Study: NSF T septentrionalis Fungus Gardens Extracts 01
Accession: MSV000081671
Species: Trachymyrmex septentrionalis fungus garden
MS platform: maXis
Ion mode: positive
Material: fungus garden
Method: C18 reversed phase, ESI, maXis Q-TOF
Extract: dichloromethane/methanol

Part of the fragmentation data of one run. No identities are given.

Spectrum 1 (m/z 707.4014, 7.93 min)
207.027 29
207.128 27
212.087 26
222.096 21
266.959 32
312.218 27
315.157 24
395.332 20
402.329 23
411.326 40
450.340 23
476.265 27
523.461 21
532.275 31
534.162 28
537.507 21
563.497 72
564.502 21
611.459 24
691.550 24
705.382 36
707.397 999

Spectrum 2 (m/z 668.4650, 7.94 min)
173.105 140
268.209 140
287.235 212
290.964 172
297.135 324
298.278 154
309.935 144
337.110 154
362.186 252
369.236 134
369.308 186
371.288 158
382.070 186
411.359 194
573.497 170
611.015 166
632.450 470
634.460 186
650.453 999
651.452 228
652.463 222
653.494 150

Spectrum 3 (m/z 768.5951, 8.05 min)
177.021 292
184.074 623
195.005 267
259.132 340
337.100 345
467.365 298
474.374 497
475.385 311
486.301 306
495.349 264
512.360 334
515.361 424
577.529 354
578.522 679
599.502 306
631.562 474
685.501 805
734.593 999
735.621 440
736.617 267
750.587 780
751.587 511

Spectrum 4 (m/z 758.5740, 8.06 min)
184.073 999
185.079 171
217.193 71
239.232 112
271.128 63
313.270 67
374.202 65
440.183 68
448.168 63
479.355 61
496.401 65
498.375 68
575.499 293
576.511 86
592.549 81
617.544 211
618.557 159
653.361 61
736.581 65
736.613 115
737.603 90
756.571 99

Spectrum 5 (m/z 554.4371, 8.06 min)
209.942 170
223.122 154
225.062 161
231.168 139
247.149 130
252.265 154
277.181 132
283.262 178
331.175 205
340.320 999
341.331 126
362.233 225
363.090 176
366.727 103
375.201 105
375.303 112
471.367 95
473.105 121
475.199 106
505.234 154
525.280 121
541.246 139

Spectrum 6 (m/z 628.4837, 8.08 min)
204.058 122
226.087 150
234.062 108
236.144 249
314.264 140
334.300 125
337.113 105
341.221 117
352.300 132
372.237 114
387.097 107
390.249 320
394.794 95
406.847 188
417.219 141
474.378 493
495.225 117
501.229 112
549.474 135
555.130 135
612.429 128
628.477 999

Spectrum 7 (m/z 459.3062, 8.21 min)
231.185 20
269.044 33
271.030 41
271.082 26
280.166 33
301.204 28
309.041 31
325.324 20
351.284 40
355.014 25
397.354 27
401.255 21
405.282 26
439.327 41
457.284 20
457.357 127
459.307 999

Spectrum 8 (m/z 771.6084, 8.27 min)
184.072 327
195.007 207
196.013 145
247.146 104
276.255 119
307.273 125
426.216 150
495.388 123
569.837 129
578.510 114
596.465 107
599.492 246
603.522 149
631.566 619
632.565 180
685.496 761
686.506 523
687.509 357
711.521 145
751.585 173
758.581 172
771.614 999

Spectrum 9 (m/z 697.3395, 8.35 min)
393.081 57
525.182 178
526.189 33
581.242 999
582.243 260
583.249 40
637.304 454
638.304 141
659.290 410
660.294 57

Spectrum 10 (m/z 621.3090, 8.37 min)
212.051 33
219.122 35
232.131 29
236.151 30
293.145 35
309.125 35
324.232 36
334.255 26
340.245 32
378.131 41
379.202 37
433.155 211
434.153 35
434.172 45
435.153 26
498.374 40
503.309 30
540.008 43
565.245 107
566.237 69
619.610 28
621.304 999

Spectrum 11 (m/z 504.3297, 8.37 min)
195.064 178
208.140 138
225.143 123
234.157 99
237.127 141
247.098 92
252.981 94
254.134 215
263.238 133
306.187 144
330.165 175
332.179 616
332.217 136
392.215 215
393.206 151
419.002 156
444.305 999
444.537 131
449.268 139
465.330 185
502.451 104
504.335 623

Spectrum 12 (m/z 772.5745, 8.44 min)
195.003 130
195.098 66
317.211 85
337.277 52
429.284 57
489.357 112
515.378 101
578.517 80
599.497 82
600.507 58
603.520 72
630.485 89
631.578 53
632.562 70
669.500 53
685.499 999
686.507 555
687.511 232
688.518 50
698.540 164
750.588 67
769.602 50

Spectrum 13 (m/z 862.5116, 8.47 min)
244.046 61
262.049 204
263.055 65
283.015 81
284.023 60
433.306 78
451.328 62
481.327 44
577.509 51
580.250 48
599.508 166
617.395 45
621.492 338
622.498 181
728.552 46
745.477 664
746.482 295
767.403 45
804.549 999
805.550 421
826.477 55
860.471 57

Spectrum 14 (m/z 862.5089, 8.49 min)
262.048 55
283.021 98
433.308 256
434.309 134
450.370 46
451.320 100
523.365 44
587.165 46
599.498 178
621.489 248
622.482 198
745.471 481
746.477 234
747.502 102
802.551 49
804.548 999
805.552 345
806.572 165
820.587 49
848.738 47
854.495 44
860.665 83

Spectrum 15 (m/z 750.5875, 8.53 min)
236.149 22
313.277 19
337.103 25
351.651 16
456.367 36
465.316 15
467.370 26
474.377 145
475.377 38
475.417 18
493.377 15
512.355 45
563.514 22
577.514 48
578.520 42
579.530 27
692.306 17
734.595 69
735.589 29
736.604 18
746.657 28
750.587 999

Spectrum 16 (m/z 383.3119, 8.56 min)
183.079 111
197.134 122
211.052 126
261.093 84
266.161 104
310.311 84
331.297 137
367.338 127
381.278 109
381.404 132
383.314 999

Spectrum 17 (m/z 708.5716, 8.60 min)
200.153 89
236.153 436
283.142 107
345.317 84
378.384 79
413.332 128
446.352 122
454.347 90
470.352 120
472.361 287
474.377 200
484.763 91
499.391 158
521.393 86
565.513 174
582.144 87
690.549 144
691.539 160
692.533 92
706.472 87
706.566 373
708.575 999

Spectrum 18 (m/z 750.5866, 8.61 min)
236.150 23
456.363 15
457.368 20
467.370 46
468.372 22
474.377 214
475.387 40
494.353 23
494.400 29
495.344 15
512.358 67
563.508 28
577.520 27
578.522 28
579.528 22
580.535 16
606.576 14
734.589 60
735.598 20
736.614 29
747.670 13
750.588 999

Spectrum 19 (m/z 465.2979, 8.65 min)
191.105 94
193.106 107
207.015 83
214.121 110
225.051 87
232.137 147
235.085 117
247.118 96
250.178 87
264.185 103
272.109 81
281.175 81
289.145 103
296.135 94
306.211 254
357.238 187
358.225 118
370.343 94
405.301 118
407.234 95
463.195 95
465.302 999

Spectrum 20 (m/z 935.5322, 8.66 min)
184.076 48
254.250 37
275.199 39
320.965 46
353.225 70
367.297 41
484.273 41
500.257 36
622.486 46
631.398 42
687.459 43
734.468 44
746.479 42
747.508 38
804.561 84
806.542 37
807.560 42
816.977 41
879.502 63
915.650 42
932.739 51
935.535 999

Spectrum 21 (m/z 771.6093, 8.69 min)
184.071 102
194.999 43
415.279 35
474.372 87
489.354 58
496.356 41
516.371 44
575.507 36
577.524 45
579.531 46
599.494 88
631.584 64
632.565 56
685.500 525
686.504 166
688.529 39
698.526 40
713.509 44
750.635 41
752.606 57
769.419 42
771.609 999

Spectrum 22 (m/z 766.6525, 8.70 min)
237.151 230
241.245 188
467.371 721
468.373 431
474.387 188
493.389 999
494.397 198
532.321 249
577.520 461
578.516 635
579.531 238
601.530 244
603.561 292
668.495 247
732.576 453
734.585 409
736.591 378
748.563 479
750.583 223
763.481 201
764.496 292
764.612 314

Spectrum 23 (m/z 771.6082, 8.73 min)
184.076 140
195.006 139
195.101 74
433.197 43
474.375 53
489.350 43
493.387 46
494.390 39
515.369 40
516.384 54
577.516 44
578.523 41
579.534 94
599.499 46
631.567 83
685.499 541
686.503 175
687.512 117
698.525 42
752.604 60
768.596 41
771.612 999

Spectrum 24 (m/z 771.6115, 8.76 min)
184.073 94
475.380 43
489.349 79
493.404 49
494.384 70
513.391 45
515.373 50
516.387 70
577.514 51
578.515 107
579.525 114
599.493 60
631.483 46
631.555 97
632.576 65
683.494 50
684.486 44
685.500 255
686.511 100
735.578 47
752.608 50
771.610 999

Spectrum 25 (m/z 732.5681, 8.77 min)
184.070 74
236.150 80
237.153 28
262.271 27
313.268 33
452.336 49
470.348 287
471.349 93
472.367 176
473.373 38
480.371 75
496.359 37
498.379 290
499.383 86
563.510 26
589.526 44
590.534 42
591.532 499
592.533 206
593.535 59
643.484 58
732.575 999

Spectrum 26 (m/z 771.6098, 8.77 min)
184.077 32
195.003 135
353.302 51
467.375 36
474.382 42
489.361 70
490.357 28
515.372 72
516.381 35
577.519 52
578.517 47
579.532 59
597.497 53
599.508 33
600.509 30
631.568 157
669.505 34
685.502 320
686.505 155
687.501 45
732.581 37
771.610 999

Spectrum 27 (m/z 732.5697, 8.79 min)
184.076 41
200.126 36
236.148 118
239.234 43
452.339 72
453.345 41
470.352 283
471.348 71
472.361 200
473.388 36
474.371 85
480.366 60
497.361 36
498.381 301
499.384 64
563.520 47
591.535 469
592.539 269
593.548 50
644.500 34
730.555 34
732.578 999

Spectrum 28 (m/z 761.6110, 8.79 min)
184.074 522
185.078 55
236.147 130
237.163 56
480.373 126
496.361 79
497.372 68
498.378 999
499.381 292
575.503 479
576.501 152
589.522 81
591.533 64
617.552 97
618.563 53
619.561 64
670.500 48
732.585 85
746.561 60
758.595 325
759.596 265
761.612 892

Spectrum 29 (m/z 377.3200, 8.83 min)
169.098 105
183.116 91
184.170 68
187.140 106
195.118 51
197.131 72
199.216 66
211.145 271
219.116 78
221.130 164
225.164 73
235.145 107
237.161 243
249.168 80
251.182 95
252.194 158
253.192 75
265.190 50
297.263 91
307.242 57
375.324 71
377.323 999

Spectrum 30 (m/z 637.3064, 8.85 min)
189.167 91
207.105 67
219.181 122
241.174 68
287.136 139
299.128 67
334.166 83
337.021 166
338.030 107
339.026 65
352.309 83
393.082 164
394.090 84
397.381 66
449.157 185
469.109 111
494.469 77
502.339 90
525.163 65
526.221 75
616.499 72
637.303 999

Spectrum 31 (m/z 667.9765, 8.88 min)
237.229 352
251.235 348
255.152 357
255.249 365
270.050 343
339.298 422
351.301 999
369.314 497
387.317 330
389.248 343
391.275 379
437.041 436
477.398 352
565.408 365
572.483 334
573.480 357
581.390 422
622.438 493
652.458 352
665.437 612
666.405 422
666.466 365

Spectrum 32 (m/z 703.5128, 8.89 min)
191.062 107
205.187 99
236.155 90
251.131 292
320.147 152
355.064 153
361.196 107
363.251 999
364.255 174
365.272 95
452.339 242
470.353 405
472.363 229
473.359 111
502.324 160
563.497 273
591.532 156
603.524 253
643.422 192
660.303 92
700.475 153
701.472 132

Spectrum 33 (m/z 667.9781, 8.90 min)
181.082 383
233.174 549
237.188 507
237.213 497
255.154 407
298.280 421
311.294 568
351.301 682
352.309 796
369.307 999
389.254 464
447.303 388
505.327 719
563.375 383
564.382 777
572.540 436
573.481 625
646.443 535
650.248 421
652.031 431
652.464 630
666.448 436

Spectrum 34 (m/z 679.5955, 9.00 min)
247.128 145
326.059 154
365.314 438
367.314 170
383.329 385
383.361 184
401.337 164
402.151 145
403.320 234
411.361 209
412.363 141
413.354 161
446.340 219
505.280 184
537.487 212
557.377 235
617.396 327
618.396 206
661.589 157
677.423 999
677.495 141
679.605 170

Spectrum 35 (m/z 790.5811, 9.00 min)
184.074 184
236.146 203
452.275 132
491.371 135
498.372 449
499.380 168
510.339 185
528.360 162
599.527 140
603.517 145
605.569 149
685.506 173
701.481 178
745.480 156
756.586 173
758.596 530
759.599 188
772.566 167
772.603 144
773.563 180
774.585 248
790.587 999

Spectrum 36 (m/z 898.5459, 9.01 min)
183.140 69
184.070 77
188.100 86
239.126 70
250.051 87
256.230 77
261.225 120
268.004 153
277.218 103
283.993 106
476.249 79
502.341 88
551.355 69
575.504 77
595.472 999
596.475 444
597.476 133
599.502 130
760.482 76
787.407 70
896.552 71
896.720 85

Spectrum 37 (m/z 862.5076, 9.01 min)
254.251 127
280.140 149
283.017 369
284.027 178
291.194 127
418.167 116
584.404 136
615.404 120
621.484 575
622.489 301
623.480 160
623.513 120
624.490 132
745.470 603
746.480 516
804.552 999
805.562 345
806.552 199
808.544 115
847.077 121
859.620 136
860.637 125

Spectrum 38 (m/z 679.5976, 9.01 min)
187.077 164
192.185 123
193.081 130
236.143 138
265.165 150
275.130 177
294.154 138
326.165 143
347.309 157
361.322 120
365.315 405
366.295 264
383.334 189
384.326 168
385.302 326
386.306 138
412.360 207
447.359 137
505.281 153
617.404 358
677.424 999
679.596 340

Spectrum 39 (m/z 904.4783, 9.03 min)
239.142 164
287.002 153
293.223 161
305.985 999
306.981 304
307.991 157
392.214 130
495.360 146
563.498 149
570.203 133
577.523 228
589.475 132
600.520 146
602.389 172
635.459 180
640.216 130
645.469 130
750.413 140
828.504 149
834.233 141
902.495 132
904.485 764

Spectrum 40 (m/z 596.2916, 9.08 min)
227.114 23
240.047 25
252.199 37
257.227 21
279.127 22
294.280 22
344.986 23
347.169 22
465.524 23
488.196 27
491.946 21
497.280 64
498.281 34
499.273 35
511.991 22
527.409 25
530.199 23
545.250 22
552.353 30
581.551 23
593.423 25
596.290 999

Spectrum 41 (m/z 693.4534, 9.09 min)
197.127 34
237.237 37
249.090 38
265.176 36
322.267 32
379.326 55
413.332 33
437.220 48
483.362 39
490.365 32
505.348 175
506.363 70
549.482 168
550.497 66
551.494 135
573.534 34
574.515 36
581.729 39
621.404 32
690.457 33
691.511 70
693.450 999

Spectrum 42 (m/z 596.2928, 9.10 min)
179.116 56
196.038 61
271.972 61
290.037 59
293.116 76
296.277 70
299.062 77
299.296 66
313.328 56
342.237 64
345.287 90
349.803 52
396.379 58
399.327 52
405.071 52
476.263 52
487.280 55
497.274 130
539.391 67
579.209 56
593.401 95
596.291 999

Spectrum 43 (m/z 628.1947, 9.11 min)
223.066 569
224.060 88
225.042 534
226.041 104
227.019 86
266.140 97
266.997 159
268.983 105
281.049 276
285.007 697
286.010 207
299.062 476
300.060 120
301.058 127
303.018 175
355.070 999
356.072 491
357.067 199
359.026 449
360.026 149
361.027 110
373.084 155

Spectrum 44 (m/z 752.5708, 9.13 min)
184.073 523
245.222 197
257.229 165
274.251 357
280.262 167
474.378 623
475.379 147
496.364 242
536.477 148
537.489 148
554.499 234
555.502 218
578.517 144
579.531 146
667.488 999
668.491 290
733.595 180
734.586 370
735.597 205
736.612 446
737.608 220
750.587 604

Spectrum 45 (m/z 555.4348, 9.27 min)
178.127 57
181.137 66
190.123 311
191.106 53
207.127 55
208.133 257
209.115 149
209.150 59
218.115 95
219.117 51
226.021 54
228.045 46
236.127 999
237.134 333
254.140 386
255.139 107
375.198 49
391.282 222
432.879 66
472.299 50
522.410 46
553.061 46

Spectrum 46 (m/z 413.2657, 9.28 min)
171.114 130
182.125 196
189.020 206
210.134 135
264.956 110
285.187 130
301.144 999
302.135 118
303.146 100
368.159 110
378.368 122
386.200 159
395.368 141
410.492 124
411.275 131
413.268 636

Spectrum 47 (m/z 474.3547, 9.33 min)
194.106 125
212.110 149
213.097 109
215.084 165
230.123 122
247.203 122
250.099 125
267.094 133
305.123 451
306.140 154
334.940 103
361.190 613
362.196 234
362.225 312
377.303 111
402.235 103
417.221 101
418.224 163
454.201 125
454.267 131
472.494 157
474.351 999

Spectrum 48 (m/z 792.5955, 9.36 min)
480.360 142
493.391 336
494.353 156
494.401 118
495.422 132
497.371 139
498.376 732
499.377 135
509.372 171
512.362 173
595.469 108
603.531 355
614.418 139
704.500 210
731.496 130
758.592 954
759.594 739
774.582 339
775.581 150
789.584 178
789.666 137
790.546 999

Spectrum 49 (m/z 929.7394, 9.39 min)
277.234 67
296.268 96
349.209 87
349.279 70
477.373 99
494.406 81
504.242 67
563.514 138
566.512 96
567.147 71
577.508 73
603.537 64
616.543 75
619.515 74
758.595 73
760.483 72
776.546 65
925.718 124
926.721 170
927.624 131
927.719 409
929.745 999

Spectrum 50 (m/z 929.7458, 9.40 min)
179.146 109
277.215 95
293.212 144
298.103 84
358.082 104
460.275 94
493.374 95
507.412 104
563.500 168
577.504 84
579.533 134
601.516 138
611.475 109
615.494 125
673.492 130
760.506 107
804.542 105
881.024 92
926.693 270
927.605 134
927.718 587
929.746 999

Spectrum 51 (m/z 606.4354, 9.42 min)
201.135 105
217.119 141
235.130 184
248.129 165
258.146 473
263.119 104
264.167 105
276.159 999
277.160 160
322.168 416
323.170 284
324.185 124
336.182 382
337.186 111
364.181 141
365.175 116
382.189 264
383.189 106
434.291 405
449.310 128
494.318 114
606.438 303

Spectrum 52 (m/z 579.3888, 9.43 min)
182.104 235
189.084 261
217.156 175
220.042 261
231.156 241
249.259 196
259.158 233
259.222 241
260.169 285
276.125 191
281.173 999
321.204 366
323.147 175
328.218 173
329.215 165
467.259 894
468.279 154
470.374 269
523.329 152
558.486 157
577.366 288
577.607 178

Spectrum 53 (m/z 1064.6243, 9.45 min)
250.048 302
268.063 82
284.819 86
286.075 110
304.077 140
354.081 79
365.152 80
410.215 98
412.102 266
430.112 149
445.131 79
599.506 999
600.503 353
601.499 87
646.485 85
915.557 84
951.564 99
953.137 80
1010.628 144
1012.602 80
1062.817 89
1064.610 85

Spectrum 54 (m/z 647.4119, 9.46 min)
188.077 142
197.053 109
209.132 362
214.142 125
218.163 172
227.103 160
235.134 234
250.138 114
265.014 109
281.137 213
281.161 347
287.010 158
308.166 120
416.814 190
450.283 107
467.384 118
475.329 114
477.283 109
630.534 118
643.676 199
644.615 114
647.409 999

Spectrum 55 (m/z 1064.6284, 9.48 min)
230.101 97
263.233 102
268.070 112
394.086 134
412.108 241
430.113 144
466.124 107
506.735 111
509.696 145
558.331 99
599.502 999
600.506 500
601.519 161
780.573 101
801.590 121
818.531 255
929.615 98
952.577 152
982.600 170
1010.614 134
1011.607 160
1028.619 218

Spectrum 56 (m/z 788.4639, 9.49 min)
175.076 148
184.074 616
184.099 141
493.384 315
498.378 309
507.402 202
533.444 210
577.517 182
603.538 190
618.502 145
729.430 442
730.428 801
731.440 716
732.440 407
733.477 145
758.592 784
759.591 238
760.471 999
761.477 394
762.471 164
774.581 287
788.458 549

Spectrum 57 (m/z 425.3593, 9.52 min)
187.144 49
206.195 37
218.193 22
242.091 29
258.131 28
259.121 35
263.081 35
267.169 33
282.166 44
285.224 23
299.151 24
313.251 47
314.188 126
315.184 91
323.271 35
336.252 25
367.303 42
371.167 29
422.352 19
422.688 26
425.360 999

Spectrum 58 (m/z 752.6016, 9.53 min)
184.073 227
474.386 343
475.379 110
476.379 120
483.361 119
493.386 162
563.508 91
577.525 91
578.530 138
591.528 104
618.524 79
667.481 347
668.500 98
732.575 178
734.589 565
735.583 193
736.598 86
748.561 88
749.520 175
749.577 149
750.585 187
752.606 999

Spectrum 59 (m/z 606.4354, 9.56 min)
192.064 87
214.122 38
217.121 65
245.118 67
253.147 37
258.148 78
262.142 54
276.160 454
277.163 64
304.156 559
305.155 56
322.165 999
323.170 229
324.163 44
342.034 42
388.289 56
416.283 93
434.290 407
449.260 46
546.419 179
604.576 36
606.437 191

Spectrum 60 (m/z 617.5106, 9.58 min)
180.140 55
227.143 54
313.296 75
339.163 46
340.289 56
341.299 50
342.308 53
357.173 87
394.316 51
402.789 49
411.353 45
415.356 53
417.268 38
487.323 50
579.533 44
580.527 68
588.304 54
614.334 62
614.393 67
615.359 41
615.467 208
617.509 999

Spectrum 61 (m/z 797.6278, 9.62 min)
184.070 114
195.010 48
277.217 41
343.130 39
391.159 37
413.236 56
493.389 63
494.386 41
515.364 93
516.369 74
523.302 43
603.540 59
604.533 99
605.558 45
663.451 41
695.542 48
711.513 112
712.530 91
794.551 89
794.590 95
795.579 114
797.626 999

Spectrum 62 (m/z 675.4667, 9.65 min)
193.146 250
220.137 207
229.066 229
266.139 250
274.182 222
279.157 267
293.172 525
294.134 549
302.157 212
335.219 489
391.281 999
561.508 236
563.491 366
575.499 570
577.520 412
617.508 915
618.512 260
656.493 274
672.446 482
672.486 277
673.468 224
675.470 554

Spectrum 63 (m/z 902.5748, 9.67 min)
219.178 108
220.037 30
263.235 41
599.503 999
600.508 307
601.508 114
899.603 383
900.609 220
